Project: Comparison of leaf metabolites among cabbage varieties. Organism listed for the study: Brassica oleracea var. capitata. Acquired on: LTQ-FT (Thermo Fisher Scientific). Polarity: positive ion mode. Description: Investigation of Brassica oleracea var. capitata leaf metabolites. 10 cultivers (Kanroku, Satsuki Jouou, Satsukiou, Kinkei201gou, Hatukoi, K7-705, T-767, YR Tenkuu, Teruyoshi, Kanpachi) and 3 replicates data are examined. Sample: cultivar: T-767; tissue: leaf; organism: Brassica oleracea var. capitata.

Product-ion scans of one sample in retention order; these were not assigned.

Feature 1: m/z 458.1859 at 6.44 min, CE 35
422.3557[100%]
277.7198[62%]
332.2015[58%]
440.3974[54%]
133.1195[33%]
133.9924[28%]
399.9798[23%]
295.8661[15%]

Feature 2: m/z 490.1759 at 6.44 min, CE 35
148.1318[100%]
310.1340[5%]

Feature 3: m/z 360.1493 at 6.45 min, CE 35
324.7168[100%]
342.7745[49%]
288.8682[15%]
306.9389[9%]
180.1489[6%]
341.9880[5%]
162.9639[5%]
198.1559[5%]
276.7268[4%]
145.1502[3%]
258.9930[3%]

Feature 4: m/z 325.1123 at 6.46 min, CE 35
288.9890[100%]
268.1895[55%]
271.0374[36%]
163.0340[24%]
288.3223[23%]
269.1862[19%]
145.0399[18%]
258.9197[17%]
252.9763[13%]
127.0705[13%]
306.9815[10%]
223.0853[5%]
247.1794[4%]
217.0422[4%]

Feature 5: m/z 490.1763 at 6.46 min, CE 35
148.0559[100%]
309.9167[6%]
324.7815[3%]

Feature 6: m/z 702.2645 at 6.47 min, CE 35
684.3888[100%]
405.4197[26%]

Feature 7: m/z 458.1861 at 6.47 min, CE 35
324.7120[100%]
186.0707[96%]
440.1439[89%]

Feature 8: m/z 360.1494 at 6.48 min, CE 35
324.9333[100%]
342.7317[74%]
324.3273[35%]
288.8974[24%]
306.7983[13%]
162.8876[7%]
276.8629[7%]
198.1464[7%]
180.0187[6%]
145.1152[4%]
127.1263[4%]
259.0205[4%]

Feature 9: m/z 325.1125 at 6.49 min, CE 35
288.7847[100%]
268.1418[95%]
270.9507[29%]
269.1425[28%]
163.0064[21%]
258.8095[18%]
145.0613[10%]
127.1466[9%]
307.0159[8%]
253.0727[8%]
287.9848[7%]
212.1113[4%]
247.1451[4%]
217.0658[4%]

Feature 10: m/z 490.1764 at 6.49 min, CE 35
148.0773[100%]
310.0765[4%]
328.1024[3%]

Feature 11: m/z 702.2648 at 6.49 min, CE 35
423.8740[100%]

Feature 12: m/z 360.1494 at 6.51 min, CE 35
324.8788[100%]
342.9108[54%]
288.8535[20%]
324.2064[19%]
306.8256[13%]
342.0723[11%]
180.1151[7%]
276.7385[6%]
198.1329[6%]
258.9895[5%]
127.1585[5%]
163.0683[4%]
145.1595[4%]
306.0406[3%]

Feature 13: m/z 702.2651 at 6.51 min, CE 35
645.5495[100%]
641.5228[58%]

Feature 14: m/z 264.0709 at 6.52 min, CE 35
246.1360[100%]
228.0985[21%]
200.0621[4%]

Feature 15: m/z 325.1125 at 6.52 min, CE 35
268.1343[100%]
269.2541[55%]
288.8825[17%]
270.9722[6%]
211.9767[5%]
163.1199[3%]
307.1184[3%]

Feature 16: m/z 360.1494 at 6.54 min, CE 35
324.9547[100%]
342.9564[51%]
324.3276[34%]
342.1844[18%]
289.0842[15%]
198.1393[7%]
180.0632[7%]
307.1580[6%]
162.9594[5%]
145.0725[5%]
259.1184[4%]
276.9202[4%]
127.1607[3%]
276.2004[2%]

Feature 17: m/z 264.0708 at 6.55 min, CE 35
246.0619[100%]
228.0580[22%]
200.1393[3%]

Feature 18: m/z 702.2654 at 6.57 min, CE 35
480.0024[100%]
684.1665[84%]
633.9647[69%]
540.1641[58%]
644.2072[41%]
641.8469[34%]
455.7019[27%]
679.9109[26%]
217.8647[23%]
430.9018[16%]
356.1053[12%]

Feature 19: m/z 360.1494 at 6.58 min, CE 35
324.8823[100%]
342.8048[50%]
324.1600[18%]
289.1033[12%]
342.0251[11%]
306.7711[10%]
180.1145[7%]
276.6982[7%]
163.1104[6%]
198.1005[5%]
145.1290[4%]
258.9196[4%]
127.1295[4%]

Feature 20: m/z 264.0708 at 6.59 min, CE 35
246.0478[100%]
228.0557[23%]
200.1189[4%]

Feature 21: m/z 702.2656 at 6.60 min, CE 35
539.9208[100%]
521.6805[26%]
655.9001[18%]
603.2945[16%]
422.0023[16%]
480.1999[14%]
685.4350[10%]
360.2313[9%]
281.3002[9%]
608.3124[7%]
367.8796[7%]
276.8939[6%]
390.2309[6%]
432.2288[4%]

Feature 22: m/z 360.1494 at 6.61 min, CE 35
324.9484[100%]
342.9669[41%]
324.3181[29%]
342.3584[21%]
288.9573[14%]
306.7911[13%]
162.9096[7%]
180.1161[7%]
198.1359[6%]
127.1498[5%]
145.0886[4%]
259.0522[3%]
288.2711[2%]

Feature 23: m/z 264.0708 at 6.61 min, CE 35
246.0717[100%]
228.0765[24%]
245.2487[9%]
200.1914[5%]
134.1576[2%]

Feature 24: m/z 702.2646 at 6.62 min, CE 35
539.9767[100%]
522.3131[81%]
544.2721[49%]
604.2465[27%]
614.6130[27%]
652.6649[25%]
479.2809[23%]
420.3806[21%]
513.4415[13%]
503.1573[12%]
207.0526[12%]
682.6407[11%]
612.3021[9%]
633.6907[8%]

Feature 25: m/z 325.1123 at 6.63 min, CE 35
268.1707[100%]
269.1283[39%]
289.0628[8%]
306.9064[5%]
270.9698[4%]
163.0177[3%]
212.1840[3%]

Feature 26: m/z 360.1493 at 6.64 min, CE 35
324.9178[100%]
342.6538[58%]
288.8275[13%]
324.1662[11%]
306.9158[8%]
180.1251[7%]
198.1526[6%]
163.0805[5%]
127.0518[4%]
145.0543[3%]
276.8079[3%]

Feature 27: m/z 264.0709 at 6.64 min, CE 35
246.0222[100%]
228.0419[24%]
245.1743[7%]
200.0271[5%]

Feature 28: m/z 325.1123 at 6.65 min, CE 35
268.1912[100%]
269.2156[38%]
288.7971[14%]
306.9800[6%]
163.0266[4%]
271.1876[4%]
212.0702[3%]
145.0960[2%]

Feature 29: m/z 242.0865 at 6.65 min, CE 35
224.1015[100%]
225.0341[33%]
206.9279[15%]
189.0422[13%]
198.1725[10%]
180.1696[5%]
152.0123[2%]

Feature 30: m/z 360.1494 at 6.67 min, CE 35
324.9364[100%]
342.7979[64%]
324.3277[40%]
289.0430[13%]
341.9403[11%]
180.2007[9%]
307.0152[9%]
198.1966[8%]
163.0672[7%]
145.0915[5%]
127.1021[5%]
306.3239[5%]
259.0023[3%]
276.8271[3%]

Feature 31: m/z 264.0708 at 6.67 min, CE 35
246.0248[100%]
227.9772[30%]
200.1536[11%]
218.0620[5%]
174.1389[3%]
198.0963[2%]
215.9171[2%]

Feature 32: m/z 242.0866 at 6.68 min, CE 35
224.0469[100%]
224.9940[37%]
198.2207[20%]
206.9031[15%]
189.0595[15%]
180.1879[9%]
110.1307[5%]
152.1920[4%]
206.2495[4%]

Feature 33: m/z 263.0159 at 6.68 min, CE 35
245.0367[100%]
226.9540[19%]
134.1435[11%]
227.9904[10%]
203.0851[8%]
185.1441[7%]
199.0742[6%]
216.9841[5%]
148.1692[5%]
245.9615[2%]
115.9736[2%]

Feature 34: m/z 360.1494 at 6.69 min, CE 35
325.0089[100%]
342.9485[55%]
324.3168[38%]
342.2038[22%]
288.9682[15%]
180.0750[9%]
306.8971[8%]
163.0871[6%]
198.2241[5%]
145.0830[4%]
127.1419[4%]
306.1791[3%]
258.9333[3%]
276.7906[3%]

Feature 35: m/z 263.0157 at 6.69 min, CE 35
244.9917[100%]
227.0272[24%]
228.0146[15%]
134.1102[11%]
217.0734[10%]
203.2410[5%]
245.9899[4%]

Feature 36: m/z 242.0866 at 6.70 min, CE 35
224.0566[100%]
198.1087[48%]
225.0475[39%]
180.2016[21%]
189.0400[16%]
110.1378[9%]
156.1482[8%]

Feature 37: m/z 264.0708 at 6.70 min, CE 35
246.1397[100%]
228.1074[30%]
200.1792[9%]
216.0780[4%]
218.1559[3%]
198.1286[2%]
210.0889[2%]

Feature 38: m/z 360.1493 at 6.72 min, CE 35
324.7362[100%]
342.8228[44%]
289.0452[8%]
180.1334[7%]
276.6942[5%]
198.0624[5%]
341.8526[5%]
127.0926[5%]
163.0533[4%]
145.0550[3%]

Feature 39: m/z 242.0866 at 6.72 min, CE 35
224.0266[100%]
224.9071[44%]
198.0732[44%]
180.0503[18%]
206.9150[16%]
189.0182[13%]
152.1624[9%]
110.0735[8%]
156.1738[6%]
206.0999[2%]

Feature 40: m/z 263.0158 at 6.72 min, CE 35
245.0425[100%]
217.1379[22%]
134.1396[15%]
227.1642[14%]
147.1080[12%]
203.0844[9%]
228.0666[8%]
130.1564[7%]
148.0435[5%]
129.1562[5%]
246.0224[3%]
142.1433[2%]

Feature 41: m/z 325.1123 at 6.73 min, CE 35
268.2165[100%]
269.2305[29%]
306.9686[8%]
289.0127[7%]
278.9775[4%]
147.0764[4%]
212.0823[3%]
288.2920[2%]
271.0886[2%]

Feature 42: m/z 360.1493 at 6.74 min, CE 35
324.9572[100%]
342.7596[60%]
324.0766[16%]
289.0753[15%]
180.1165[6%]
198.1173[5%]
307.1749[5%]
163.0247[5%]
258.9459[4%]
127.0310[4%]
145.0257[3%]
341.8614[3%]
277.0510[3%]
341.0963[3%]

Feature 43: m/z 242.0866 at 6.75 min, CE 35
224.0816[100%]
198.1203[48%]
224.9304[42%]
180.1885[20%]
189.0093[16%]
206.7661[16%]
152.0897[8%]
156.1920[7%]

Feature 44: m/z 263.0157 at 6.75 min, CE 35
245.0560[100%]
227.1167[21%]
130.1537[17%]
228.1001[16%]
217.1502[13%]
246.2413[7%]
129.0369[5%]
209.2221[5%]
203.0695[4%]
254.1889[4%]
147.9701[4%]
185.1950[3%]
210.0894[3%]

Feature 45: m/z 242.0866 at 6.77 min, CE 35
224.0174[100%]
224.9666[42%]
198.1002[36%]
180.0761[15%]
189.1117[12%]
206.9564[11%]
152.1545[8%]
110.1014[8%]
156.1760[6%]

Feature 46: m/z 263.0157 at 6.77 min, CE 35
245.1380[100%]
217.0858[31%]
227.0222[29%]
147.1845[23%]
228.0371[18%]
148.0904[8%]
209.1965[6%]
246.1441[5%]
184.9474[5%]
199.0621[4%]
203.1399[3%]
171.9855[3%]
209.9939[2%]

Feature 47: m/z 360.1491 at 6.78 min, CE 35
324.9040[100%]
342.8378[43%]
324.1242[12%]
198.1182[10%]
289.1541[10%]
136.1048[10%]
306.8722[7%]
276.8372[7%]
342.1495[7%]
180.0636[7%]
162.9857[6%]
119.0702[5%]
127.1208[4%]
258.9406[3%]

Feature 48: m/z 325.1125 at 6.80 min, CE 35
268.1722[100%]
269.1695[38%]
306.9410[8%]
288.9308[6%]
278.9450[5%]
212.0929[3%]
261.0519[3%]
213.1712[3%]
315.9762[2%]
270.9977[2%]
288.3233[2%]

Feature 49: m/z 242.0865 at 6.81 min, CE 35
224.0710[100%]
225.0464[36%]
189.0396[14%]
207.0393[11%]
198.2139[10%]
180.2047[6%]
152.1813[2%]

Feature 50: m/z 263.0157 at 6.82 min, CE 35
244.9645[100%]
217.0145[46%]
227.0283[31%]
228.0462[24%]
147.0978[12%]
130.1703[9%]
148.1184[6%]
199.1075[5%]
246.1409[5%]
185.0894[3%]
172.1480[3%]
208.8540[3%]
134.1768[3%]
203.9301[2%]

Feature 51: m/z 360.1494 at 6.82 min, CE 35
324.9056[100%]
136.1246[62%]
342.9731[34%]
119.1042[26%]
342.2026[13%]
324.2577[12%]
289.0812[12%]
306.8096[8%]
198.0093[8%]
180.1837[6%]
288.3576[5%]
341.3581[5%]
162.9981[5%]
227.1564[4%]

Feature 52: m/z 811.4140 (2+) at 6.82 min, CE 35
736.6867[100%]
680.5095[33%]
737.4290[22%]
679.8332[19%]
788.1996[17%]
666.1746[14%]
723.1340[12%]
1164.5244[12%]
1165.5461[11%]
793.6724[8%]
788.9557[8%]
1065.4851[6%]
728.2302[5%]
1222.4692[5%]

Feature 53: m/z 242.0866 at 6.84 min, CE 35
224.0682[100%]
225.0325[36%]
188.9866[12%]
206.9741[12%]
198.1744[7%]
177.0936[5%]
234.1963[3%]
180.0941[3%]
206.2281[2%]

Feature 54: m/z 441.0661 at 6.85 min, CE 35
312.1573[100%]
423.0411[31%]
423.8391[21%]
350.9855[9%]
343.8238[8%]
292.2570[7%]
320.9989[4%]
307.8224[4%]
338.9502[3%]
347.8727[3%]
380.8421[3%]
431.3156[3%]
258.7384[2%]
309.0151[2%]

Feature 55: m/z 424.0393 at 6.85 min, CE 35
344.0327[100%]
405.1835[42%]
308.0129[24%]
194.9020[13%]
247.2062[12%]
256.2931[10%]
239.2145[8%]
294.3451[8%]
378.0985[6%]
208.2091[6%]
321.2439[6%]
182.0437[5%]
283.8227[5%]
310.0820[5%]

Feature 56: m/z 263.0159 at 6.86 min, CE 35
245.0637[100%]
228.0431[30%]
246.0325[25%]
227.0111[19%]
217.1684[19%]
199.1379[18%]
130.0632[8%]
134.0770[7%]
147.0790[5%]
148.1006[5%]
220.2609[3%]
88.0420[2%]
102.0600[2%]
181.1940[2%]

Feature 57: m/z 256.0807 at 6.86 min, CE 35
124.0647[100%]
238.1877[5%]

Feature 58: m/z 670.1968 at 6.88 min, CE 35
459.8539[100%]
477.9764[36%]
541.0428[29%]
330.9822[24%]
587.6352[19%]
484.2904[16%]
425.3602[13%]

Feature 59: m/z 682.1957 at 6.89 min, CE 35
552.6599[100%]
472.9988[36%]
534.1391[22%]
355.1066[18%]
343.8807[12%]
310.9562[10%]
566.1220[6%]
583.8049[6%]
319.9594[4%]
553.3375[4%]

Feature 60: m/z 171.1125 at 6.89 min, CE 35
138.9984[100%]
153.1107[29%]
72.0933[11%]
154.1793[8%]
143.1429[4%]
110.9804[3%]
